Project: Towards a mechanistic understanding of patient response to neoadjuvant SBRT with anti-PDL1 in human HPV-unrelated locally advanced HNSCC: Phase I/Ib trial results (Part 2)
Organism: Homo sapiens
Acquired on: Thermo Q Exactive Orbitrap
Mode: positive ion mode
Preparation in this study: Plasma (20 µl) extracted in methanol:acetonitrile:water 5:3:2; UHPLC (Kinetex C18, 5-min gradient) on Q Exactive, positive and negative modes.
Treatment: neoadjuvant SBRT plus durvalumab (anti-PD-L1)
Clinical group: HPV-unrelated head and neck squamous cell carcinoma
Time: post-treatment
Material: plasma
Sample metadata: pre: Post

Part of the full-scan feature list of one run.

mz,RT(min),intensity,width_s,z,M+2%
401.216,1.97,8.1e6,2,1,3
441.208,1.97,5.9e6,2,1,3
419.227,1.97,3.7e6,2,1,3
758.568,1.97,3.7e6,9,1,26
372.243,1.97,2.7e6,1,1,3
464.284,1.97,1.1e6,2,1,5
564.300,2.00,1.7e6,1,1,7
569.256,2.00,6.0e5,2,1,-
464.285,2.02,7.4e5,1,1,-
447.258,2.02,6.0e5,1,1,-
592.332,2.04,7.1e5,2,1,6
446.274,2.25,7.4e5,1,1,-
451.229,2.25,7.0e5,1,1,-
172.133,2.46,7.9e5,2,1,-
338.341,2.49,5.4e6,3,1,3
256.263,2.87,1.8e6,3,1,1
282.279,2.90,3.3e6,2,1,2
284.294,3.39,1.2e6,3,1,2
144.982,3.74,1.1e7,3,1,45
105.042,3.74,9.0e5,5,1,-
94.045,3.79,2.3e6,4,-,-
122.547,3.79,1.3e6,3,-,-
167.013,3.79,1.1e6,5,-,-
123.040,3.79,6.5e5,5,1,-
81.520,3.79,6.3e5,5,-,-
111.039,3.79,7.6e5,3,-,-
114.017,3.80,1.0e7,4,-,-
109.522,3.80,6.5e6,4,-,-
102.034,3.80,6.3e6,4,-,-
115.015,3.80,5.3e6,4,-,-
213.011,3.80,2.5e6,4,1,50
94.502,3.80,1.4e6,3,-,-
217.007,3.80,8.2e5,4,-,-
114.519,3.80,7.8e5,4,-,-
89.008,3.80,6.5e5,4,-,-
207.017,3.81,6.8e6,6,1,38
205.017,3.81,5.7e6,4,1,-
102.509,3.81,4.1e6,4,-,-
116.015,3.81,3.7e6,4,-,-
192.976,3.81,2.7e6,8,1,64
93.504,3.81,2.6e6,3,-,-
171.985,3.81,2.5e6,3,1,48
103.507,3.81,2.3e6,4,-,-
163.990,3.81,2.3e6,4,-,-
104.507,3.81,1.6e6,3,-,-
180.950,3.81,1.6e6,6,-,-
758.569,3.81,1.5e6,4,1,-
496.339,3.81,1.4e6,5,1,-
95.502,3.81,1.1e6,3,-,-
139.018,3.81,1.1e6,8,-,-
760.584,3.81,9.5e5,4,1,14
175.980,3.81,8.8e5,4,-,-
703.574,3.81,8.4e5,4,1,-
136.062,3.81,8.3e5,6,-,-
221.977,3.81,7.8e5,6,-,-
164.981,3.81,7.4e5,6,-,-
115.516,3.81,7.1e5,3,-,-
522.355,3.81,6.6e5,3,1,-
406.747,3.81,6.4e5,5,2,-
162.984,3.82,1.3e6,6,-,-
149.988,3.82,1.3e6,14,-,-
97.076,3.82,6.8e5,15,-,-
165.991,3.82,6.5e5,7,-,-
133.033,3.82,6.1e5,2,-,-
112.519,3.83,2.6e6,9,-,-
166.988,3.83,1.4e6,4,-,-
139.988,3.83,3.5e7,11,1,39
131.533,3.83,2.2e7,9,-,-
132.531,3.83,9.1e6,7,-,-
90.507,3.83,6.5e6,4,-,-
113.017,3.83,5.6e6,6,-,-
190.979,3.83,4.6e6,8,1,-
91.504,3.83,2.5e6,4,-,-
182.947,3.83,1.5e6,6,-,-
108.023,3.83,1.1e6,7,-,-
116.524,3.83,1.1e6,17,-,-
150.996,3.83,9.4e5,21,-,-
124.956,3.83,8.4e5,20,-,-
68.993,3.83,7.5e5,4,-,-
223.974,3.83,7.1e5,6,-,-
165.983,3.83,6.5e5,17,-,-
97.969,3.83,6.3e5,4,-,-
119.014,3.83,5.8e5,11,-,-
108.067,3.83,5.7e5,6,-,-
83.060,3.84,1.1e8,15,1,-
111.519,3.84,1.1e8,8,1,-
111.020,3.84,1.0e8,9,-,-
112.018,3.84,4.1e7,9,-,-
140.986,3.84,1.8e7,10,1,3
185.983,3.84,1.7e7,11,-,-
100.011,3.84,1.5e7,12,-,-
181.014,3.84,1.3e7,10,1,37
84.081,3.84,1.3e7,15,-,-
184.985,3.84,1.0e7,11,-,-
91.006,3.84,9.1e6,8,-,-
208.015,3.84,9.0e6,5,1,-
112.020,3.84,8.4e6,8,-,-
216.981,3.84,8.3e6,8,-,-
223.988,3.84,4.5e6,10,-,-
186.981,3.84,4.0e6,11,1,13
215.984,3.84,3.9e6,6,-,-
226.012,3.84,3.1e6,6,1,42
174.957,3.84,2.9e6,8,-,-
227.010,3.84,2.6e6,11,1,-
217.979,3.84,2.5e6,9,-,-
130.522,3.84,2.4e6,6,-,-
195.993,3.84,2.4e6,20,-,-
132.035,3.84,2.2e6,7,-,-
143.981,3.84,1.8e6,10,-,-
172.975,3.84,1.6e6,6,-,-
182.012,3.84,1.2e6,6,-,-
133.530,3.84,1.1e6,8,-,-
112.518,3.84,1.0e6,6,-,-
100.513,3.84,9.3e5,5,-,-
98.961,3.84,9.1e5,6,-,-
219.976,3.84,7.3e5,9,-,-
201.975,3.84,6.6e5,9,-,-
149.953,3.84,6.0e5,6,-,-
132.032,3.84,5.6e5,8,-,-
182.022,3.84,5.6e5,9,-,-
101.071,3.84,5.5e5,14,-,-
175.954,3.86,3.3e6,9,1,31
218.978,3.86,2.5e6,9,1,-
183.020,3.86,1.3e6,12,-,-
176.953,3.86,1.2e6,9,-,-
178.991,3.86,1.0e6,21,-,-
346.009,3.86,8.4e5,9,-,-
186.986,3.86,6.9e5,10,-,-
157.988,3.86,2.1e7,14,1,1
156.991,3.86,1.4e7,16,-,-
199.015,3.86,1.3e7,10,-,-
158.986,3.86,5.9e6,16,-,-
198.017,3.86,2.2e6,13,-,-
141.993,3.86,1.9e6,13,-,-
200.012,3.86,1.0e6,13,-,-
160.984,3.87,7.7e5,17,-,-
85.084,3.87,6.2e5,13,-,-
171.034,3.88,6.0e5,24,-,-
89.507,3.89,1.4e7,6,-,-
91.505,3.89,1.7e6,6,-,-
200.018,3.89,7.8e5,12,-,-
285.908,3.89,6.8e5,8,-,-
84.057,3.89,6.3e5,7,-,-
68.993,3.90,8.1e5,3,-,-
130.533,3.91,3.6e6,7,-,-
97.969,3.92,1.0e6,4,-,-
211.987,3.92,7.6e5,10,-,-
88.509,3.93,1.0e6,5,-,-
117.028,3.93,7.0e5,5,-,-
110.020,3.93,1.7e8,12,-,-
154.990,3.93,1.3e8,11,-,-
182.985,3.93,4.9e7,11,1,-
172.956,3.93,1.9e7,8,1,28
196.017,3.93,1.7e7,10,-,-
213.983,3.93,1.4e7,8,1,-
138.995,3.93,1.2e7,9,1,-
152.995,3.93,8.3e6,11,-,-
282.910,3.93,3.2e6,6,1,15
180.990,3.93,2.8e6,9,-,-
115.964,3.93,2.3e6,23,-,-
180.022,3.93,2.0e6,8,-,-
68.993,3.93,1.5e6,3,-,-
194.021,3.93,1.2e6,8,-,-
318.886,3.93,1.2e6,7,1,43
331.913,3.93,1.1e6,9,-,-
126.972,3.93,1.1e6,9,-,-
170.961,3.93,9.4e5,10,-,-
117.959,3.93,8.5e5,23,-,-
109.524,3.93,8.3e5,10,-,-
131.929,3.93,8.3e5,3,-,-
199.975,3.93,8.1e5,6,-,-
77.999,3.93,7.6e5,5,-,-
98.961,3.93,7.5e5,4,-,-
155.987,3.93,7.3e5,10,-,-
137.000,3.93,6.7e5,8,-,-
179.014,3.93,6.6e5,11,-,-
321.884,3.93,6.2e5,8,-,-
200.995,3.93,6.0e5,9,-,-
109.022,3.95,1.1e7,13,-,-
90.008,3.95,1.3e6,4,-,-
117.028,3.95,5.8e5,2,-,-
97.514,3.96,2.0e6,12,-,-
111.968,3.96,1.2e6,4,-,-
77.999,3.96,1.0e6,8,-,-
89.008,3.96,5.9e5,13,-,-
89.507,3.96,2.3e7,10,-,-
155.993,3.96,4.1e6,11,-,-
97.969,3.96,1.3e6,4,-,-
88.509,3.96,1.2e6,2,-,-
197.020,3.96,7.5e5,10,-,-
98.512,3.97,3.4e7,12,-,-
113.964,3.97,2.2e7,11,-,-
110.522,3.97,1.3e7,8,-,-
144.982,3.97,7.0e6,22,-,-
224.011,3.97,5.4e6,10,-,-
146.980,3.97,3.2e6,20,1,-
215.980,3.97,2.9e6,8,-,-
328.915,3.97,2.1e6,7,-,-
155.991,3.97,2.0e6,10,-,-
98.014,3.97,1.0e6,13,-,-
131.929,3.97,8.5e5,8,-,-
111.521,3.97,3.4e6,10,-,-
287.888,3.97,7.1e5,8,-,-
99.012,3.97,6.5e5,10,-,-
181.988,3.99,1.3e6,14,-,-
111.968,3.99,1.2e6,7,-,-
110.522,4.00,1.2e7,5,-,-
167.998,4.00,4.9e6,20,-,-
141.959,4.01,5.3e6,11,1,-
169.977,4.01,2.3e6,21,-,-
153.993,4.01,2.3e6,18,-,-
99.014,4.01,2.2e6,10,-,-
126.972,4.01,1.3e6,28,-,-
97.969,4.01,1.1e6,3,-,-
227.982,4.04,1.5e6,17,1,-
201.008,4.04,1.0e6,15,-,-
242.034,4.04,9.1e5,20,-,-
68.993,4.04,8.6e5,2,-,-
88.509,4.04,7.4e5,3,-,-
166.991,4.04,6.8e5,16,-,-
84.057,4.04,6.0e5,3,-,-
137.987,4.06,5.4e6,19,1,-
128.951,4.06,4.5e6,20,-,-
111.984,4.06,2.1e6,14,1,-
186.956,4.06,1.7e6,22,-,-
130.008,4.06,6.2e5,34,-,-
90.507,4.10,1.6e6,1,-,-
171.993,4.11,2.2e6,18,-,-
143.040,4.11,1.8e6,26,-,-
190.993,4.11,1.4e6,18,-,-
199.988,4.12,5.3e6,17,1,-
89.507,4.12,5.3e6,4,-,-
158.961,4.12,3.7e6,26,1,-
162.998,4.12,1.8e6,17,-,-
90.507,4.12,1.4e6,7,-,-
242.982,4.12,8.9e5,30,1,-
111.984,4.16,1.5e6,7,1,-
130.533,4.18,7.3e5,3,-,-
110.522,4.31,5.7e5,4,-,-
